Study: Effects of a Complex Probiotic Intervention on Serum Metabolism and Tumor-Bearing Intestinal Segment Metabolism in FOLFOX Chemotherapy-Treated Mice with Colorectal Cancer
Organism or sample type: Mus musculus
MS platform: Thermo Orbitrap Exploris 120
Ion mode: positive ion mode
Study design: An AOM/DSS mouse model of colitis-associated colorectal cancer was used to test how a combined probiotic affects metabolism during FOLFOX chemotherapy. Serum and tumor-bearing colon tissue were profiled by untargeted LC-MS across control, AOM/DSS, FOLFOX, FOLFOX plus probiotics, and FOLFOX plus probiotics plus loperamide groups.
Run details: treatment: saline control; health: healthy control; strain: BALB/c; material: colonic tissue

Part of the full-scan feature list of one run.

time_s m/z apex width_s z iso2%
43 363.253 3.5e5 10 - -
43 806.512 3.2e5 7 - -
43 692.521 3.1e5 8 - -
43 122.071 2.6e5 23 - -
43 802.478 2.3e5 9 1 -
43 345.242 2.2e5 8 - -
43 331.197 2.2e5 7 - -
43 348.326 2.1e5 5 - -
43 364.187 1.8e5 4 - -
43 174.074 1.8e5 25 - -
43 108.055 2.5e6 25 1 -
43 718.536 2.3e6 8 1 -
43 716.522 1.9e6 7 1 -
43 300.191 1.8e6 6 1 -
43 70.029 1.1e6 24 - -
43 189.066 7.6e5 25 - -
43 811.666 7.4e5 11 1 -
43 299.080 5.2e5 5 - -
43 87.055 4.9e5 27 - -
43 177.066 4.7e5 25 - -
43 163.042 4.7e5 4 - -
43 113.071 4.5e5 6 - -
43 99.092 4.4e5 21 - -
43 167.081 4.1e5 21 - -
43 813.680 3.5e5 12 1 -
43 676.526 3.5e5 9 1 -
43 81.045 3.0e5 21 - -
43 301.216 2.7e5 12 - -
43 256.263 2.7e5 22 - -
43 78.505 2.7e5 7 - -
43 557.287 2.5e5 11 - -
43 337.036 2.5e5 5 - -
43 152.070 2.3e5 11 - -
43 317.181 2.2e5 7 - -
43 533.286 2.0e5 5 - -
43 85.076 2.0e5 27 - -
43 158.060 1.8e5 15 - -
44 398.290 1.1e6 7 1 -
44 372.274 6.9e5 9 1 -
44 110.071 6.5e5 28 - -
44 275.277 5.2e5 19 - -
44 286.310 5.0e5 12 - -
44 242.113 4.0e5 5 - -
44 678.506 3.5e5 7 1 -
44 438.284 2.7e5 7 - -
44 148.039 2.6e5 24 - -
44 379.248 2.5e5 8 - -
44 509.286 2.5e5 8 - -
44 690.506 2.4e5 8 - -
44 396.274 2.3e5 7 - -
45 244.190 3.2e6 4 1 -
45 266.172 9.2e5 4 - -
45 198.185 5.9e5 4 - -
45 358.228 5.4e5 6 - -
45 180.174 4.9e5 4 - -
45 444.332 4.5e5 9 1 -
45 171.055 2.9e5 18 - -
45 140.082 2.7e5 7 - -
45 306.118 2.6e5 16 - -
45 162.055 2.5e5 14 - -
45 246.133 1.9e5 7 - -
45 424.306 1.8e5 6 - -
45 400.305 1.9e6 6 1 -
45 251.077 1.7e6 5 1 -
45 337.237 1.3e6 6 1 -
45 270.315 9.3e5 8 1 -
45 137.046 6.3e5 7 - -
45 529.530 5.2e5 7 1 -
45 289.033 4.7e5 5 - -
45 167.093 4.2e5 6 - -
45 289.248 4.2e5 3 - -
45 273.059 3.9e5 5 - -
45 169.076 3.9e5 27 - -
45 189.087 3.8e5 5 - -
45 282.146 2.3e5 3 - -
45 312.217 2.0e5 6 - -
46 177.087 2.4e6 4 - -
46 377.230 7.8e5 13 1 -
46 159.076 6.6e5 4 - -
46 393.204 3.9e5 9 - -
46 120.065 3.4e5 10 - -
46 200.128 3.1e5 23 - -
46 340.107 2.9e5 22 - -
46 456.296 2.0e5 7 - -
47 217.118 1.6e6 4 1 -
47 166.050 1.2e6 7 - -
47 187.107 1.1e6 7 - -
47 149.071 8.3e5 21 - -
47 212.118 8.3e5 5 1 -
47 291.080 3.5e5 4 - -
47 130.086 2.2e5 19 - -
47 100.112 1.8e5 27 - -
47 320.295 9.5e5 7 1 -
47 416.300 9.3e5 11 1 -
47 248.114 2.9e5 5 - -
47 660.512 2.6e5 11 1 -
47 442.317 2.4e5 9 - -
47 357.275 2.3e5 5 - -
48 282.119 2.1e6 5 1 -
48 242.284 1.9e6 9 1 -
